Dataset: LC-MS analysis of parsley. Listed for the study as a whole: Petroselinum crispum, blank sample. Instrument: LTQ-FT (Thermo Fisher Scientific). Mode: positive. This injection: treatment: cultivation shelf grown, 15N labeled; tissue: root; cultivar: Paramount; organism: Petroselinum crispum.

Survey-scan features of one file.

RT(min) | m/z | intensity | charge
74.09 | 333.232 | 2.7e4 | -
74.09 | 964.822 | 2.4e4 | -
74.09 | 447.204 | 1.8e4 | -
74.09 | 367.207 | 1.7e4 | -
74.15 | 431.229 | 3.2e4 | -
74.15 | 408.251 | 2.4e4 | -
74.15 | 429.206 | 1.3e4 | -
74.23 | 469.269 | 4.0e4 | -
74.23 | 437.242 | 1.4e4 | -
74.31 | 381.243 | 1.2e4 | -
74.39 | 347.211 | 6.0e4 | -
74.39 | 198.185 | 2.5e4 | -
74.39 | 651.159 | 1.6e4 | -
74.46 | 623.417 | 2.9e4 | -
74.46 | 779.450 | 2.6e4 | -
74.52 | 956.347 | 4.8e4 | 1
74.52 | 345.281 | 1.4e4 | -
74.52 | 605.426 | 1.3e4 | -
74.58 | 324.207 | 4.0e4 | -
74.58 | 623.253 | 3.4e4 | -
74.58 | 271.188 | 1.1e4 | -
74.63 | 653.428 | 5.0e4 | -
74.69 | 277.193 | 1.6e4 | -
74.74 | 360.229 | 1.3e5 | -
74.74 | 399.182 | 1.3e5 | 1
74.74 | 343.203 | 8.6e4 | 1
74.74 | 742.430 | 6.3e4 | -
74.74 | 713.259 | 5.9e4 | 1
74.74 | 720.447 | 5.2e4 | -
74.74 | 477.274 | 3.8e4 | -
74.74 | 273.198 | 3.6e4 | -
74.74 | 758.401 | 2.6e4 | -
74.74 | 172.073 | 2.4e4 | -
74.74 | 1122.369 | 1.6e4 | -
74.78 | 738.472 | 1.1e5 | 1
74.78 | 301.192 | 1.0e5 | 1
74.78 | 719.352 | 4.3e4 | -
74.78 | 614.313 | 4.1e4 | -
74.78 | 725.410 | 2.6e4 | -
74.78 | 560.321 | 2.5e4 | -
74.78 | 673.224 | 2.2e4 | -
74.78 | 563.833 | 1.7e4 | -
74.78 | 483.071 | 1.4e4 | -
74.83 | 962.250 | 3.0e4 | -
74.83 | 523.277 | 2.8e4 | -
74.83 | 520.714 | 1.7e4 | -
74.96 | 397.218 | 2.4e4 | -
75.02 | 569.244 | 7.5e4 | -
75.02 | 849.424 | 6.2e4 | -
75.02 | 553.247 | 4.8e4 | -
75.02 | 453.275 | 4.4e4 | -
75.02 | 233.044 | 3.6e4 | -
75.02 | 747.086 | 2.3e4 | -
75.02 | 362.158 | 1.5e4 | -
75.02 | 651.160 | 1.4e4 | -
75.10 | 371.185 | 4.6e4 | -
75.10 | 700.341 | 3.3e4 | -
75.10 | 519.212 | 2.1e4 | -
75.18 | 484.254 | 9.2e4 | 1
75.18 | 489.209 | 7.6e4 | -
75.18 | 505.183 | 4.4e4 | -
75.18 | 421.214 | 3.2e4 | -
75.18 | 405.217 | 3.2e4 | -
75.18 | 413.197 | 2.3e4 | -
75.18 | 614.739 | 2.0e4 | -
75.18 | 520.464 | 1.5e4 | -
75.26 | 203.034 | 6.3e4 | -
75.26 | 403.200 | 4.2e4 | -
75.26 | 863.328 | 4.0e4 | -
75.26 | 345.232 | 2.8e4 | -
75.26 | 560.761 | 1.3e4 | -
75.35 | 355.229 | 1.3e4 | -
75.43 | 751.235 | 1.4e5 | 1
75.43 | 767.209 | 6.1e4 | -
75.43 | 581.247 | 2.6e4 | -
75.43 | 847.069 | 1.1e4 | -
75.48 | 437.242 | 1.5e5 | 1
75.48 | 323.127 | 7.7e4 | 1
75.48 | 393.253 | 6.9e4 | 1
75.48 | 355.117 | 6.0e4 | -
75.48 | 477.274 | 2.0e4 | -
75.59 | 623.419 | 3.5e4 | -
75.59 | 345.281 | 1.2e4 | -
75.65 | 599.254 | 1.1e5 | 1
75.65 | 651.154 | 1.4e4 | -
75.70 | 956.348 | 5.9e4 | 1
75.70 | 480.242 | 2.1e4 | -
75.70 | 569.236 | 1.3e4 | -
75.75 | 183.086 | 6.5e4 | -
75.75 | 554.251 | 1.6e4 | -
75.80 | 723.498 | 1.2e5 | 1
75.80 | 627.223 | 4.6e4 | 1
75.80 | 677.025 | 1.6e4 | -
75.85 | 367.158 | 4.7e4 | 2
75.85 | 679.213 | 1.3e4 | -
75.91 | 1357.773 | 1.4e5 | -
75.91 | 1374.801 | 1.3e5 | 1
75.91 | 717.345 | 1.0e5 | 1
75.91 | 519.317 | 9.9e4 | 1
75.91 | 698.866 | 9.8e4 | -
75.91 | 706.349 | 8.7e4 | 2
75.91 | 263.237 | 8.4e4 | -
75.91 | 359.172 | 8.3e4 | 2
75.91 | 337.273 | 7.9e4 | 1
75.91 | 1038.060 | 4.8e4 | -
75.91 | 517.718 | 3.6e4 | -
75.91 | 841.442 | 3.4e4 | -
75.91 | 967.416 | 2.6e4 | -
75.91 | 1379.761 | 2.5e4 | -
75.91 | 673.222 | 2.2e4 | -
75.91 | 819.267 | 1.3e4 | -
75.91 | 481.133 | 1.3e4 | -
75.97 | 748.638 | 1.9e4 | -
76.04 | 1077.566 | 1.5e5 | 1
76.04 | 1131.611 | 5.7e4 | -
76.04 | 1095.574 | 5.2e4 | -
76.12 | 959.674 | 2.9e4 | -
76.12 | 612.647 | 1.8e4 | -
76.12 | 563.832 | 1.7e4 | -
76.12 | 519.711 | 1.4e4 | -
76.12 | 519.586 | 1.2e4 | -
76.18 | 473.157 | 6.1e4 | -
76.18 | 298.617 | 3.1e4 | -
76.18 | 673.220 | 2.5e4 | -
76.18 | 518.838 | 1.4e4 | -
76.24 | 458.216 | 1.3e5 | -
76.24 | 874.400 | 1.3e5 | 1
76.24 | 888.441 | 9.4e4 | -
76.24 | 851.383 | 9.1e4 | 1
76.24 | 671.270 | 8.9e4 | 2
76.24 | 891.375 | 6.4e4 | 1
76.24 | 457.182 | 6.2e4 | -
76.24 | 888.872 | 5.5e4 | -
76.24 | 474.688 | 5.5e4 | 2
76.24 | 679.255 | 5.4e4 | 2
76.24 | 907.349 | 5.2e4 | 1
76.24 | 956.350 | 5.0e4 | 1
76.24 | 462.161 | 4.3e4 | -
76.24 | 499.243 | 4.0e4 | -
76.24 | 801.251 | 3.8e4 | -
76.24 | 562.953 | 3.6e4 | -
76.24 | 922.306 | 3.3e4 | -
76.24 | 561.200 | 3.3e4 | -
76.24 | 519.271 | 3.0e4 | -
76.24 | 614.741 | 2.7e4 | -
76.24 | 505.253 | 2.6e4 | -
76.24 | 581.259 | 1.9e4 | -
76.24 | 1127.643 | 1.8e4 | -
76.24 | 520.463 | 1.2e4 | -
76.30 | 565.243 | 2.6e4 | -
76.30 | 1124.110 | 2.3e4 | -
76.37 | 703.353 | 1.1e5 | -
76.37 | 732.301 | 9.5e4 | 1
76.37 | 1166.498 | 4.3e4 | 1
76.50 | 469.305 | 1.9e4 | -
76.50 | 554.251 | 1.3e4 | -
76.55 | 361.249 | 4.0e4 | -
76.55 | 623.189 | 1.6e4 | -
76.63 | 843.398 | 3.2e4 | -
76.63 | 535.198 | 1.9e4 | -
76.63 | 381.240 | 1.4e4 | -
76.69 | 815.270 | 7.3e4 | 1
76.69 | 379.237 | 2.0e4 | -
76.76 | 329.005 | 2.4e4 | -
76.76 | 938.306 | 2.2e4 | -
76.76 | 327.008 | 1.9e4 | -
76.83 | 480.240 | 2.0e4 | -
76.83 | 569.239 | 1.4e4 | -
76.83 | 495.235 | 1.4e4 | -
76.91 | 968.337 | 8.1e4 | 1
76.91 | 511.136 | 5.0e4 | -
76.91 | 205.086 | 1.7e4 | -
76.97 | 409.248 | 1.1e5 | 1
76.97 | 495.162 | 1.1e5 | 1
76.97 | 373.128 | 7.9e4 | -
76.97 | 490.207 | 5.8e4 | 1
76.97 | 983.308 | 5.5e4 | 1
76.97 | 391.138 | 2.3e4 | -
77.02 | 431.229 | 1.7e4 | -
77.13 | 701.336 | 6.7e4 | 1
77.13 | 473.251 | 5.9e4 | 2
77.21 | 293.188 | 2.3e4 | -
77.21 | 325.255 | 1.5e4 | -
77.21 | 481.305 | 1.4e4 | -
77.30 | 519.320 | 1.0e5 | 1
77.30 | 709.226 | 1.4e4 | -
77.37 | 669.260 | 4.3e4 | -
77.37 | 967.422 | 1.6e4 | -
77.37 | 1124.112 | 1.6e4 | -
77.37 | 847.069 | 1.1e4 | -
77.41 | 962.247 | 2.2e4 | -
77.41 | 583.333 | 1.4e4 | -
77.46 | 696.416 | 1.3e5 | 1
77.46 | 517.336 | 5.7e4 | 1
77.46 | 701.377 | 5.1e4 | 1
77.46 | 355.283 | 2.9e4 | -
77.46 | 661.378 | 2.3e4 | -
77.46 | 748.643 | 1.5e4 | -
77.46 | 527.259 | 1.5e4 | -
77.51 | 489.305 | 7.8e4 | 1
77.51 | 471.294 | 7.2e4 | 1
77.51 | 506.332 | 6.3e4 | 1
77.51 | 511.286 | 3.7e4 | -
77.56 | 939.322 | 9.0e4 | 1
77.67 | 651.155 | 1.7e4 | -
77.67 | 569.237 | 1.2e4 | -
77.75 | 405.216 | 6.8e4 | 1
77.82 | 437.243 | 8.6e4 | 1
77.82 | 421.208 | 1.6e4 | -
77.82 | 381.244 | 1.4e4 | -
77.82 | 342.254 | 1.2e4 | -
77.82 | 569.248 | 1.2e4 | -
77.90 | 565.150 | 1.1e4 | -
77.97 | 701.335 | 3.4e4 | -
77.97 | 371.197 | 2.1e4 | -
77.97 | 469.234 | 1.9e4 | -
78.06 | 443.229 | 9.8e4 | 1
78.06 | 459.201 | 6.4e4 | 1
78.06 | 863.470 | 5.4e4 | -
78.06 | 519.321 | 3.8e4 | -
78.06 | 420.254 | 3.2e4 | -
78.06 | 879.450 | 2.9e4 | -
78.06 | 419.232 | 2.2e4 | -
78.14 | 964.827 | 2.8e4 | -
78.14 | 1120.616 | 2.1e4 | -
78.14 | 403.243 | 1.5e4 | -
78.14 | 480.238 | 1.2e4 | -
78.21 | 899.530 | 8.1e4 | 1
78.21 | 489.154 | 3.3e4 | -
78.21 | 481.134 | 2.5e4 | -
78.21 | 967.416 | 2.0e4 | -
78.21 | 612.644 | 1.9e4 | -
78.21 | 677.022 | 1.8e4 | -
78.21 | 518.463 | 1.5e4 | -
78.21 | 480.491 | 1.3e4 | -
78.26 | 478.293 | 1.4e5 | -
78.26 | 987.444 | 4.8e4 | -
78.26 | 519.212 | 3.2e4 | -
78.26 | 750.204 | 2.7e4 | -
78.26 | 561.197 | 2.2e4 | -
78.26 | 748.652 | 1.7e4 | -
78.26 | 483.719 | 1.4e4 | -
78.30 | 360.229 | 4.7e4 | -
78.30 | 562.072 | 2.4e4 | -
78.30 | 560.325 | 2.1e4 | -
78.30 | 675.749 | 1.7e4 | -
78.30 | 343.202 | 1.7e4 | -
78.30 | 1127.633 | 1.6e4 | -
78.36 | 307.203 | 3.6e4 | -
78.36 | 614.739 | 2.1e4 | -
78.36 | 479.853 | 1.1e4 | -
78.43 | 417.190 | 6.8e4 | 1
78.43 | 435.202 | 1.4e4 | -
78.49 | 1120.591 | 1.6e4 | -
78.55 | 954.330 | 6.3e4 | 1
78.55 | 441.273 | 5.8e4 | 1
78.55 | 799.238 | 2.4e4 | -
78.62 | 981.423 | 1.6e4 | -
78.69 | 1251.419 | 6.5e4 | 1
78.69 | 553.248 | 2.6e4 | -
78.77 | 391.201 | 3.8e4 | -
78.77 | 539.292 | 3.1e4 | -
78.84 | 843.396 | 6.9e4 | -
78.84 | 1124.102 | 1.5e4 | -
78.84 | 460.731 | 1.1e4 | -
78.84 | 610.567 | 1.1e4 | -
78.90 | 421.211 | 1.3e5 | -
78.90 | 422.239 | 7.4e4 | -
78.90 | 404.221 | 7.3e4 | -
78.90 | 253.095 | 7.2e4 | -
78.90 | 427.198 | 5.5e4 | -
78.90 | 443.172 | 5.5e4 | -
78.90 | 826.452 | 5.2e4 | -
78.90 | 847.376 | 3.4e4 | -
78.90 | 809.424 | 3.4e4 | -
78.90 | 843.096 | 2.4e4 | -
78.90 | 403.200 | 1.9e4 | -
78.90 | 419.196 | 1.4e4 | -
78.96 | 295.226 | 2.8e4 | -
78.96 | 929.471 | 2.0e4 | -
78.96 | 387.191 | 1.8e4 | -
79.00 | 437.208 | 2.4e4 | -
79.00 | 468.273 | 1.8e4 | -
79.00 | 673.218 | 1.7e4 | -
79.00 | 560.320 | 1.4e4 | -
79.06 | 677.370 | 8.7e4 | -
79.06 | 493.336 | 8.0e4 | -
79.06 | 331.284 | 6.7e4 | -
79.06 | 475.325 | 4.7e4 | -
79.06 | 693.345 | 3.7e4 | -
79.06 | 485.287 | 2.8e4 | -
79.06 | 701.334 | 1.4e4 | -
79.12 | 846.076 | 1.1e4 | -
79.19 | 435.200 | 1.5e4 | -
79.27 | 253.086 | 4.2e4 | -
79.45 | 358.368 | 4.2e4 | -
79.45 | 495.320 | 1.4e4 | -
79.53 | 797.467 | 1.9e4 | -
79.53 | 563.834 | 1.3e4 | -
79.53 | 271.060 | 1.2e4 | -
79.62 | 957.571 | 1.0e5 | 1
79.62 | 478.293 | 7.3e4 | -
79.62 | 337.273 | 5.4e4 | -
79.62 | 347.211 | 1.6e4 | -
79.62 | 748.639 | 1.4e4 | -
79.62 | 518.836 | 1.1e4 | -
79.77 | 623.423 | 1.8e4 | -
79.77 | 314.342 | 1.6e4 | -
79.77 | 675.755 | 1.4e4 | -
79.85 | 437.242 | 9.0e4 | 1
79.85 | 749.218 | 5.2e4 | -
79.85 | 560.325 | 1.9e4 | -
79.94 | 1251.420 | 7.1e4 | 1
79.94 | 637.436 | 6.8e4 | -
79.94 | 343.266 | 4.3e4 | -
79.94 | 371.113 | 2.4e4 | -
79.94 | 325.255 | 1.8e4 | -
80.01 | 495.235 | 2.5e4 | -
80.01 | 235.182 | 1.3e4 | -
80.08 | 937.306 | 4.8e4 | 1
80.08 | 795.455 | 4.2e4 | 1
80.08 | 374.362 | 3.1e4 | -
80.08 | 1120.621 | 1.5e4 | -
80.08 | 342.253 | 1.4e4 | -
80.28 | 857.415 | 6.3e4 | 1
80.28 | 381.243 | 1.9e4 | -
80.42 | 439.258 | 6.2e4 | -
80.42 | 635.421 | 3.4e4 | -
80.42 | 467.240 | 1.5e4 | -
80.51 | 423.263 | 5.0e4 | -
80.51 | 638.437 | 3.9e4 | -
80.51 | 843.098 | 2.1e4 | -
80.51 | 826.413 | 1.8e4 | -
80.57 | 553.282 | 4.0e4 | -
80.57 | 327.231 | 2.5e4 | -
80.57 | 359.261 | 2.0e4 | -
80.57 | 335.257 | 1.1e4 | -
80.64 | 532.348 | 1.6e5 | 1
80.64 | 353.268 | 1.3e5 | 1
80.64 | 515.321 | 1.1e5 | 1
80.64 | 537.304 | 8.2e4 | 1
80.64 | 607.425 | 6.6e4 | -
80.64 | 1002.442 | 3.0e4 | -
80.64 | 701.336 | 2.9e4 | -
80.64 | 959.672 | 1.5e4 | -
80.64 | 1122.353 | 1.2e4 | -
80.64 | 563.833 | 1.1e4 | -
80.72 | 277.193 | 1.4e5 | 1
80.72 | 569.242 | 1.2e4 | -
80.80 | 795.456 | 3.2e4 | -
80.80 | 562.953 | 1.8e4 | -
80.80 | 1269.469 | 1.3e4 | -
80.86 | 1251.421 | 7.1e4 | 1
80.86 | 1252.422 | 5.0e4 | 1
80.86 | 493.338 | 1.8e4 | -
80.86 | 440.262 | 1.6e4 | -
80.86 | 796.448 | 1.2e4 | -
80.91 | 655.389 | 8.7e4 | 1
80.91 | 672.416 | 6.5e4 | 1
80.91 | 555.203 | 3.9e4 | -
80.91 | 677.371 | 3.1e4 | 1
80.91 | 553.241 | 1.5e4 | -
80.91 | 331.283 | 1.2e4 | -
80.98 | 637.435 | 1.3e5 | 1
80.98 | 365.258 | 2.1e4 | -
80.98 | 651.152 | 1.4e4 | -
80.98 | 512.269 | 1.1e4 | -
81.22 | 345.232 | 1.3e4 | -
81.32 | 453.235 | 1.6e4 | -
81.39 | 800.981 | 1.7e4 | -
81.39 | 518.090 | 1.6e4 | -
81.39 | 687.487 | 1.3e4 | -
81.45 | 698.432 | 9.0e4 | 1
81.45 | 185.070 | 8.4e4 | -
81.45 | 663.394 | 6.5e4 | 1
81.45 | 1040.668 | 6.0e4 | -
81.45 | 559.292 | 3.9e4 | -
81.45 | 517.718 | 3.5e4 | -
81.45 | 560.319 | 3.3e4 | -
81.45 | 357.299 | 2.7e4 | -
81.45 | 828.398 | 2.5e4 | -
81.45 | 847.061 | 2.1e4 | -
81.45 | 614.740 | 1.9e4 | -
81.45 | 300.658 | 1.7e4 | -
81.45 | 521.105 | 1.3e4 | -
81.45 | 559.448 | 1.2e4 | -
81.52 | 543.318 | 6.4e4 | -
81.52 | 833.620 | 3.9e4 | 1
81.52 | 519.354 | 2.8e4 | -
81.52 | 808.466 | 2.2e4 | -
81.52 | 519.587 | 1.6e4 | -
81.52 | 521.133 | 1.1e4 | -
81.61 | 962.246 | 3.4e4 | -
81.61 | 548.298 | 2.2e4 | -
81.61 | 673.220 | 1.9e4 | -
81.61 | 521.213 | 1.8e4 | -
81.61 | 612.646 | 1.8e4 | -
81.61 | 599.315 | 1.8e4 | -
81.61 | 237.185 | 1.8e4 | -
81.61 | 520.715 | 1.1e4 | -
